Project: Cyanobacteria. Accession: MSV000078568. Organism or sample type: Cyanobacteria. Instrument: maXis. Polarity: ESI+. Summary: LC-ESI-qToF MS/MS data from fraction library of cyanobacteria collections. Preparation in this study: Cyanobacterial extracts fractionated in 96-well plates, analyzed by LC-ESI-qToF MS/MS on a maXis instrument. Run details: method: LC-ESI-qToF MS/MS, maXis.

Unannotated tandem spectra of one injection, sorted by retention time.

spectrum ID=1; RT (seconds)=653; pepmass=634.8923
m/z  height (%)
90.977  14
127.036  14
155.107  14
158.963  36
226.952  100
227.950  16
244.120  15
319.289  18
362.924  92
396.224  14
422.199  16
430.917  57
431.913  20
498.905  24
539.457  16
569.318  21
631.370  14
632.501  19

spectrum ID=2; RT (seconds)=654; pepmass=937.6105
m/z  height (%)
203.055  39
226.951  85
322.888  31
337.956  30
362.920  100
430.912  41
439.831  42
485.864  30
495.562  50
497.317  30
498.897  51
522.603  43
634.878  49
651.666  30
659.362  87
681.352  53
730.306  35
732.448  31

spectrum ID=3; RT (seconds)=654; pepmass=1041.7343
m/z  height (%)
226.950  100
236.997  14
294.929  14
326.833  13
362.927  33
430.911  39
443.239  15
447.901  16
522.590  14
634.888  24
681.410  13
702.869  19
770.847  23
836.652  13
838.836  17
852.625  13
861.276  15
1036.490  20

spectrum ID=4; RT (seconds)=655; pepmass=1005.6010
m/z  height (%)
226.952  34
253.132  11
362.924  30
430.921  13
494.564  100
495.568  53
496.577  28
497.573  15
566.888  10
629.846  11
634.863  14
651.428  10
702.857  13
867.779  15
937.588  59
937.644  21
938.585  23
939.585  13

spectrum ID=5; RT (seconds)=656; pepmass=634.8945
m/z  height (%)
104.031  12
130.163  17
130.964  11
158.962  28
185.131  13
226.952  100
227.954  19
291.233  12
294.944  12
316.278  11
326.167  11
362.925  72
430.912  60
438.224  20
492.951  11
498.902  21
598.409  11
632.464  12

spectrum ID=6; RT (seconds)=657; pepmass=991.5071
m/z  height (%)
158.965  41
226.952  95
227.201  57
242.928  36
248.207  35
311.936  37
329.240  37
379.911  35
411.200  46
430.916  100
442.874  41
483.529  35
596.529  34
647.259  35
721.470  38
891.179  38
958.054  40
988.616  35

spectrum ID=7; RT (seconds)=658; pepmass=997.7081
m/z  height (%)
95.084  10
226.950  13
278.066  10
300.893  14
320.867  12
383.357  9
454.838  9
456.837  18
492.549  10
494.566  100
495.570  23
496.573  13
522.602  13
524.326  10
540.895  10
793.539  20
993.480  18
994.474  18

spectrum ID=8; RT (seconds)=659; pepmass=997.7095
m/z  height (%)
226.952  37
299.073  11
308.907  9
362.929  12
363.923  9
395.364  9
493.133  10
494.517  9
494.564  100
495.572  10
522.592  11
556.863  13
658.427  9
762.587  10
795.570  23
796.566  11
962.525  9
964.780  10

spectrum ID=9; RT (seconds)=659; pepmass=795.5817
m/z  height (%)
135.081  21
226.953  58
290.141  24
320.860  36
430.941  21
497.304  49
498.308  22
539.318  43
592.434  22
593.371  33
634.862  21
711.384  24
712.372  34
727.873  23
791.525  48
791.880  21
793.541  100
793.645  25

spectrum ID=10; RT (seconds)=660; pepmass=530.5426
m/z  height (%)
78.053  10
142.937  10
158.965  28
226.870  10
226.951  100
239.153  10
250.252  10
256.948  10
266.291  11
284.820  10
350.317  10
397.029  11
467.388  11
485.346  10
495.340  12
497.339  13
512.434  12
528.539  29

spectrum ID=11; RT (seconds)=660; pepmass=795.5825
m/z  height (%)
226.952  40
226.978  23
252.875  25
294.939  20
313.269  31
320.863  33
362.924  24
497.311  59
498.322  29
524.822  30
539.321  36
653.424  24
661.436  20
661.834  20
711.404  19
791.524  30
792.548  22
793.548  100

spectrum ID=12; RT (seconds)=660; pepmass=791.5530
m/z  height (%)
184.028  41
226.951  80
252.872  46
313.281  65
368.880  53
438.496  42
467.379  38
497.309  65
497.388  41
498.312  56
539.314  76
593.834  39
709.379  100
710.374  64
719.589  39
722.515  42
788.565  70
789.530  41

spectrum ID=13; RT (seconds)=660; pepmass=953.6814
m/z  height (%)
111.044  40
158.969  35
193.121  34
226.953  100
247.036  44
294.977  44
362.922  37
395.910  36
519.371  35
521.782  40
522.593  41
523.601  55
625.264  38
651.422  40
713.437  40
768.036  40
935.029  34
951.673  73

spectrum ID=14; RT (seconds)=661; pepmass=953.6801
m/z  height (%)
158.962  35
226.950  100
227.201  29
228.202  39
424.332  31
424.861  26
430.912  51
494.567  26
498.898  52
609.791  26
634.876  35
683.449  28
709.381  28
748.523  30
891.653  26
918.339  26
949.707  52
950.701  42

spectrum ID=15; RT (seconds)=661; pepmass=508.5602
m/z  height (%)
116.056  50
135.118  40
175.952  42
254.250  41
256.264  98
257.263  39
269.786  42
284.291  41
284.343  50
306.897  37
371.164  100
427.811  37
431.808  54
437.238  50
439.152  61
504.808  39
505.314  85
506.569  51

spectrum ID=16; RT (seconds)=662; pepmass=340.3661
m/z  height (%)
97.095  74
123.117  100
129.082  74
152.959  73
184.890  86
229.256  84
301.153  80
338.344  80

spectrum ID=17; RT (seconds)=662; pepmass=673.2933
m/z  height (%)
142.936  9
164.920  25
196.827  7
226.953  8
232.907  26
404.916  8
494.560  6
508.216  5
537.448  10
537.503  6
566.889  7
636.421  9
640.438  8
669.467  68
669.966  100
670.469  78
670.971  19
671.471  8

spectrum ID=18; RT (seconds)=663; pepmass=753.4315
m/z  height (%)
654.315  2
669.464  2
669.983  2
693.347  8
694.353  4
695.343  5
709.380  100
710.383  70
711.381  89
712.385  43
713.383  9
749.504  9
750.404  2
750.511  7
751.507  3

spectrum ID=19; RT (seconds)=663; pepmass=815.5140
m/z  height (%)
219.173  3
259.086  4
270.973  3
426.183  3
469.276  13
470.277  6
519.296  8
520.285  5
525.338  7
569.326  4
681.414  9
682.421  7
747.502  100
748.505  58
749.507  23
750.503  3
812.560  5
813.552  6

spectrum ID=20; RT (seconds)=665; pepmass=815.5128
m/z  height (%)
226.949  3
447.906  3
450.102  2
469.277  18
470.284  6
519.294  8
520.301  3
640.966  2
681.439  4
747.502  100
748.508  35
749.505  8
750.509  4
769.489  6
770.483  5
811.562  3
812.558  3
815.510  4

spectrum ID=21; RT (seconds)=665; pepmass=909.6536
m/z  height (%)
158.966  41
226.949  100
227.208  30
294.939  28
342.153  29
362.926  37
403.292  32
466.240  31
494.569  62
495.581  29
519.288  35
522.598  36
566.891  50
679.546  33
747.508  65
839.773  28
905.620  30
905.673  33

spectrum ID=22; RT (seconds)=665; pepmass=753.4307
m/z  height (%)
158.965  3
226.949  4
447.899  3
469.278  3
654.319  3
693.347  7
694.354  5
695.353  5
696.345  5
709.381  100
710.385  59
711.379  93
712.382  43
713.383  11
749.508  10
750.505  6
750.550  4
751.545  4

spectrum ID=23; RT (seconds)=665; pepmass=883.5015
m/z  height (%)
158.962  10
201.077  6
259.086  5
430.919  6
469.274  6
470.276  6
494.561  8
519.294  6
520.286  6
579.879  8
613.567  6
747.502  100
748.508  52
749.504  16
879.593  8
880.924  6
881.579  6
881.596  7

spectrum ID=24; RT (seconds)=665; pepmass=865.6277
m/z  height (%)
140.960  59
158.962  59
173.116  62
185.895  61
270.248  67
362.921  58
370.125  61
430.912  62
457.860  66
495.567  82
505.318  59
593.320  59
593.829  61
660.401  61
728.451  59
793.541  61
795.567  100
863.584  67

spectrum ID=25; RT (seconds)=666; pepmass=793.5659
m/z  height (%)
226.952  41
296.328  20
320.868  23
387.161  21
389.859  20
392.883  25
393.234  24
497.305  100
537.309  29
539.320  31
555.431  24
660.417  25
669.962  24
709.384  63
710.382  22
711.377  24
789.576  23
791.533  29

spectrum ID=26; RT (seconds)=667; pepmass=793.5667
m/z  height (%)
226.949  79
263.167  19
313.281  21
320.871  21
323.868  18
343.144  21
392.217  23
497.310  100
498.312  32
537.307  43
592.805  30
710.376  30
711.378  30
732.458  19
789.514  30
790.446  31
791.506  20
791.566  34

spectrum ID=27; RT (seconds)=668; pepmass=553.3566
m/z  height (%)
185.069  3
235.041  3
284.283  3
385.153  4
441.212  9
442.218  4
491.450  3
497.280  100
498.283  20
499.292  7
499.379  4
508.546  10
509.547  8
515.307  3
538.300  5
542.915  3
550.631  4
551.630  7

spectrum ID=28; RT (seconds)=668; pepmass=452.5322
m/z  height (%)
108.955  77
139.046  100
180.167  80
214.249  68
216.917  82
226.949  82
230.091  79
256.731  73
295.346  89
318.863  68
320.863  82
385.173  52
436.495  68
450.516  75
450.761  73

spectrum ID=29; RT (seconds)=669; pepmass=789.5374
m/z  height (%)
158.958  22
205.116  15
226.955  42
227.953  16
241.906  17
270.998  17
298.993  16
319.226  21
320.144  16
362.924  21
430.918  23
497.310  100
497.708  15
498.903  16
537.301  24
582.853  16
762.092  17
785.547  20

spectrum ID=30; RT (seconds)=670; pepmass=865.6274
m/z  height (%)
158.963  26
195.156  24
226.951  62
227.201  57
228.201  30
242.934  25
305.183  23
430.906  38
494.563  29
558.858  32
566.877  50
710.904  26
793.547  30
794.545  100
795.549  43
861.656  44
862.646  30
863.237  27

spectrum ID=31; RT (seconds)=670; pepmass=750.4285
m/z  height (%)
211.204  3
336.262  2
469.277  6
494.564  3
495.562  3
693.338  4
694.351  3
695.344  3
696.357  3
709.380  100
710.383  38
711.379  55
712.381  15
713.387  6
746.535  3
746.841  3
747.501  22
748.503  16

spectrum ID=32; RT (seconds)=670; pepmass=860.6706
m/z  height (%)
216.918  11
227.202  100
228.204  27
259.080  12
272.230  12
430.909  13
472.913  14
493.936  12
497.300  12
537.311  14
587.359  12
634.894  15
655.129  12
721.293  12
726.813  12
793.540  100
794.550  44
858.654  15

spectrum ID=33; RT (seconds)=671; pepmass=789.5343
m/z  height (%)
97.030  45
123.090  33
163.111  35
226.953  79
319.224  45
362.929  62
426.269  42
494.564  51
497.305  100
498.310  74
516.865  33
533.337  34
631.486  70
710.380  37
711.373  44
785.540  44
786.537  33
786.596  44

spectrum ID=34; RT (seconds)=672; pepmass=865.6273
m/z  height (%)
158.965  30
226.949  100
242.926  25
355.198  19
386.166  19
430.914  28
512.964  18
566.888  32
634.883  31
666.427  19
726.785  21
728.798  28
793.548  32
795.560  38
861.641  38
862.589  34
862.638  38
863.663  25

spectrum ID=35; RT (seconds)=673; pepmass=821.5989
m/z  height (%)
118.125  39
146.121  48
158.963  76
226.952  100
362.924  53
430.917  85
467.306  42
494.575  46
497.302  41
498.900  57
541.203  35
566.891  37
657.540  37
685.670  40
817.622  48
818.555  35
818.637  38
819.550  53

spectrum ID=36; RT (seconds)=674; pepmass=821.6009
m/z  height (%)
226.952  100
305.882  29
430.916  29
446.894  38
469.334  27
480.191  27
589.627  31
591.421  25
608.873  25
644.477  27
669.411  32
670.421  34
735.457  37
817.621  86
818.555  38
818.624  33
818.692  34
819.700  26

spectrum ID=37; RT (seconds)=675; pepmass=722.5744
m/z  height (%)
164.925  42
188.102  42
226.949  80
286.242  42
362.932  47
382.177  44
408.315  40
643.502  40
651.858  40
685.443  55
686.434  41
700.116  44
718.813  44
719.414  52
719.487  85
719.821  56
720.482  100
720.816  43

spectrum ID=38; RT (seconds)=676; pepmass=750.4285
m/z  height (%)
158.967  6
226.949  9
270.241  4
469.274  8
493.547  4
494.567  7
495.571  5
519.303  5
631.412  6
693.352  4
709.381  100
710.382  62
711.381  71
712.385  30
713.383  6
747.502  24
747.854  8
748.503  15

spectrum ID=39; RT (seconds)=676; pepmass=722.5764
m/z  height (%)
121.010  26
187.055  28
221.148  28
267.979  34
347.173  28
420.885  28
441.288  34
485.319  28
592.002  27
606.881  38
677.456  30
685.442  55
704.430  29
718.484  29
719.365  39
719.482  50
719.819  100
720.505  57

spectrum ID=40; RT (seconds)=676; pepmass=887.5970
m/z  height (%)
158.961  38
226.951  100
232.901  25
259.080  25
285.236  24
294.287  26
362.923  35
448.827  24
495.552  37
497.341  30
535.259  26
548.176  24
608.922  24
659.363  71
725.525  50
749.501  33
752.571  37
821.580  27

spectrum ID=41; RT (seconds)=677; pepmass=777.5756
m/z  height (%)
110.002  31
163.093  32
226.950  71
227.953  29
336.928  39
371.171  44
390.170  31
439.154  32
442.878  33
494.573  100
532.468  41
611.414  31
750.789  30
773.852  31
774.616  43
774.873  59
775.583  33
775.880  76

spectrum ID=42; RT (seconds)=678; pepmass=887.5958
m/z  height (%)
226.953  97
227.209  41
280.895  51
405.142  50
430.914  43
456.832  58
494.576  50
495.586  55
582.505  42
631.332  100
632.336  86
659.365  55
661.374  58
747.504  77
748.517  58
822.597  61
859.088  47
885.604  72

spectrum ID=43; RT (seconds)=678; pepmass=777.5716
m/z  height (%)
118.121  31
226.952  31
283.968  30
285.798  30
299.065  46
312.940  36
476.146  37
495.573  31
523.628  30
536.260  31
566.885  44
583.586  30
608.340  32
692.442  32
742.478  31
773.900  38
774.887  77
775.886  100

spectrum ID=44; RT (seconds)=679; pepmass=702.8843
m/z  height (%)
142.939  12
158.964  29
226.952  100
362.928  41
401.222  14
430.916  95
431.921  24
494.567  24
498.902  28
566.893  24
634.410  12
668.291  11
669.461  20
669.974  17
698.493  11
698.986  33
699.487  68
699.993  29

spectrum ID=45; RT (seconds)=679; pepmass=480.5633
m/z  height (%)
228.236  64
237.071  52
242.294  51
252.872  42
256.266  42
282.313  42
285.297  47
286.323  54
343.137  46
430.471  51
438.492  54
442.305  47
464.940  52
467.096  46
477.349  46
478.230  34
478.262  58
478.421  100

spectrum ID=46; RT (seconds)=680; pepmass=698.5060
m/z  height (%)
226.951  100
294.942  21
311.268  16
362.925  54
430.915  65
498.900  15
507.463  16
566.889  82
629.051  15
634.401  35
634.868  23
669.468  29
681.471  16
682.560  16
683.129  15
695.463  15
696.002  26
696.511  23

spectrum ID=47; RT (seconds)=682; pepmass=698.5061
m/z  height (%)
159.085  11
226.952  70
294.944  15
309.200  10
362.928  20
402.753  10
430.913  100
498.903  20
566.889  42
630.501  10
634.392  22
634.867  12
675.386  11
694.503  13
695.472  12
696.001  16
696.422  13
696.509  15

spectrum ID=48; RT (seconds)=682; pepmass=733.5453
m/z  height (%)
141.168  20
158.969  16
215.097  18
226.952  100
235.138  18
251.159  16
353.224  18
428.939  19
430.916  48
447.902  20
453.099  17
479.990  16
494.567  39
522.594  25
698.490  72
698.984  28
699.980  17
731.593  21

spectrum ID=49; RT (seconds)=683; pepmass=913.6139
m/z  height (%)
158.958  33
175.952  35
226.949  44
352.895  33
359.275  36
420.871  33
430.910  74
439.171  33
484.320  32
494.565  57
497.305  41
566.900  33
659.365  44
742.374  36
866.525  33
909.629  43
910.628  100
911.600  35

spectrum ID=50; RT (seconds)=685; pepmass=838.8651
m/z  height (%)
226.950  100
271.994  6
362.924  14
430.912  20
498.903  9
566.887  39
567.895  7
634.875  13
698.479  8
700.942  6
702.867  29
703.869  6
706.379  6
770.849  11
773.526  6
774.493  7
835.593  10
836.583  7

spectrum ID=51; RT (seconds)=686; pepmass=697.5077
m/z  height (%)
158.963  13
173.151  10
203.051  10
211.210  16
226.950  19
243.168  12
257.205  9
285.240  24
313.271  18
362.919  18
430.908  14
441.247  10
442.246  16
447.294  10
469.273  100
470.277  17
497.310  17
498.305  10

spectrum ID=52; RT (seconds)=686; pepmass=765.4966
m/z  height (%)
158.960  10
226.955  12
430.911  7
441.243  7
469.275  17
470.268  9
494.558  7
498.902  12
523.601  9
634.878  7
697.484  100
698.486  30
698.994  8
699.486  18
700.496  10
719.471  9
762.514  9
765.503  9

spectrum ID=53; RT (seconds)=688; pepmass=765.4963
m/z  height (%)
226.954  18
279.201  10
294.941  9
362.932  14
430.906  17
469.276  14
497.312  12
498.898  9
509.306  9
566.886  14
697.485  100
698.486  39
699.482  9
719.456  16
762.515  11
762.605  10
763.507  11
765.498  23

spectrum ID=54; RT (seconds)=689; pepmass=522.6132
m/z  height (%)
184.886  18
268.299  14
270.279  25
270.314  100
320.749  15
320.863  14
324.394  15
330.715  17
458.981  21
462.869  17
480.525  38
499.907  15
506.603  14
519.338  17
520.088  14
520.474  14
520.576  48
520.789  14

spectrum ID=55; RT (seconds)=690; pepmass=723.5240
m/z  height (%)
226.950  69
261.237  21
277.217  25
311.260  42
383.072  21
455.297  21
469.275  93
469.369  28
470.287  45
471.289  27
495.295  76
522.605  23
526.516  24
654.409  41
685.436  100
686.436  23
719.842  28
720.489  26

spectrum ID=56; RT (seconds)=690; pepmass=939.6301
m/z  height (%)
109.029  34
158.969  65
226.952  95
362.930  52
430.916  83
494.566  100
522.614  43
524.659  35
566.887  60
567.909  36
572.218  42
608.530  35
634.882  74
651.477  36
659.353  51
665.448  42
684.371  48
770.843  73

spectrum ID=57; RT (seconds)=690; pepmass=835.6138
m/z  height (%)
158.964  19
183.081  8
226.953  100
362.925  8
430.917  17
470.313  8
498.915  18
566.890  18
567.900  15
634.877  16
697.436  12
698.086  9
698.487  10
702.865  24
703.871  9
770.850  9
771.846  8
833.588  10

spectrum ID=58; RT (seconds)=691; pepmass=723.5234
m/z  height (%)
158.963  23
167.146  13
185.042  13
229.229  13
243.087  20
285.242  31
362.925  14
387.173  13
447.902  18
469.279  85
470.284  44
471.283  30
495.291  100
561.438  13
570.858  13
685.443  36
720.537  14
721.471  19

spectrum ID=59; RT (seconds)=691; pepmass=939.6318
m/z  height (%)
151.153  27
226.952  91
242.929  21
303.226  23
362.922  63
428.215  21
430.914  24
463.794  21
495.565  26
498.911  25
499.903  24
576.510  21
634.877  24
659.359  100
660.353  27
702.855  24
770.854  35
934.968  21

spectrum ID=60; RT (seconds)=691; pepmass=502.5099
m/z  height (%)
178.972  26
184.889  28
206.094  26
226.955  100
227.958  30
228.956  30
275.121  30
296.291  34
331.964  32
371.163  27
442.384  34
456.346  28
460.445  34
462.484  34
467.310  28
484.724  28
499.334  30
500.522  37

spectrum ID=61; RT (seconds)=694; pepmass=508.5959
m/z  height (%)
133.104  52
156.138  52
226.954  100
229.235  57
229.813  48
254.291  57
256.265  79
270.313  57
284.292  48
289.259  45
371.166  87
372.166  41
373.166  49
376.179  46
439.141  77
455.504  52
465.012  48
506.307  42

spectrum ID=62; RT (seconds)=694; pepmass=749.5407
m/z  height (%)
210.924  10
222.984  12
226.953  24
311.264  10
430.915  15
480.348  10
495.291  28
496.297  16
635.812  11
681.444  15
709.383  100
710.386  19
711.381  51
712.385  11
713.382  11
746.529  12
746.842  23
747.853  18

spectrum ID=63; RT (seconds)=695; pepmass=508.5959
m/z  height (%)
186.193  57
226.960  65
230.928  46
266.284  43
282.312  45
283.172  59
284.294  83
308.987  43
311.170  58
371.174  100
439.149  79
469.327  70
473.667  49
489.479  47
506.342  55
506.542  55
506.573  83
506.857  48

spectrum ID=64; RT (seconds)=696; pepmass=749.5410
m/z  height (%)
226.953  30
430.916  11
465.216  11
469.276  87
470.284  37
471.290  16
494.560  26
495.294  24
521.307  67
522.307  11
709.376  100
709.444  11
710.387  52
711.382  41
712.383  23
746.848  25
747.541  11
747.844  27

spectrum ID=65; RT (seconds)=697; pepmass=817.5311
m/z  height (%)
174.937  4
226.950  6
265.972  4
309.179  4
469.272  13
470.279  6
521.310  7
618.421  5
651.871  4
749.515  100
749.937  4
750.517  31
751.520  11
752.516  5
771.503  4
814.571  4
814.655  8
815.669  5

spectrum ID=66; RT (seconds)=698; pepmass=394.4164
m/z  height (%)
118.966  47
123.039  55
130.158  53
143.125  45
158.963  84
184.971  49
198.187  58
199.185  49
200.197  55
224.979  56
226.951  100
313.846  73
329.250  52
392.286  47

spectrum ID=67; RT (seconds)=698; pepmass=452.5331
m/z  height (%)
121.098  70
173.828  88
181.006  76
190.975  70
214.251  72
228.268  100
289.134  70
372.155  80
384.393  80
408.785  90
450.236  70

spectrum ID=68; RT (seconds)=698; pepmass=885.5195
m/z  height (%)
226.952  4
289.259  3
445.313  3
454.184  3
469.277  9
470.268  3
483.724  3
494.566  12
500.333  3
521.312  3
592.713  3
749.427  3
749.518  100
750.517  38
751.524  10
752.534  4
823.531  3
882.689  3

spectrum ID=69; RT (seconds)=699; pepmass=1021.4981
m/z  height (%)
226.948  12
244.935  9
362.929  8
469.274  9
492.561  8
509.269  11
561.303  10
562.305  12
749.246  9
749.516  100
750.519  53
751.526  19
771.496  19
772.489  9
839.478  9
975.460  26
976.459  22
1019.669  10

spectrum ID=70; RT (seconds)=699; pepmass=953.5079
m/z  height (%)
90.977  10
158.962  9
226.947  20
469.278  14
480.509  17
498.897  15
502.488  15
509.291  10
521.313  12
559.403  9
749.517  100
750.524  34
751.524  19
771.497  13
772.503  13
907.474  37
908.468  17
950.799  9

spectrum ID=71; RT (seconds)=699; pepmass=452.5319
m/z  height (%)
154.886  83
178.984  66
179.003  79
214.260  87
220.923  77
234.037  79
256.265  100
260.015  74
261.020  72
270.152  77
347.235  68
371.200  79
383.297  70
385.134  92
449.344  94
450.235  87
450.480  89

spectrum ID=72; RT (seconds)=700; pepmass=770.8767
m/z  height (%)
52.940  12
146.119  10
158.965  23
178.814  12
226.952  100
362.924  23
363.929  11
430.914  19
494.076  10
498.902  22
499.896  15
566.889  39
567.087  10
634.880  41
635.868  16
700.414  11
702.859  14
703.857  12

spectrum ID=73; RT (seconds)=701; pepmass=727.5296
m/z  height (%)
173.152  15
249.182  15
320.871  14
456.833  15
547.475  15
592.801  14
594.499  17
662.437  36
664.446  16
685.430  100
686.442  17
715.445  14
723.464  21
723.500  16
724.425  15
724.508  24
724.693  14
725.507  31

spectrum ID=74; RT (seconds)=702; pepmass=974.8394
m/z  height (%)
158.960  7
226.952  16
255.228  10
336.926  7
362.925  12
416.985  7
430.910  24
494.564  100
495.565  44
497.569  7
574.513  7
637.413  9
701.832  7
747.863  7
770.857  11
838.832  10
906.826  8
970.682  7
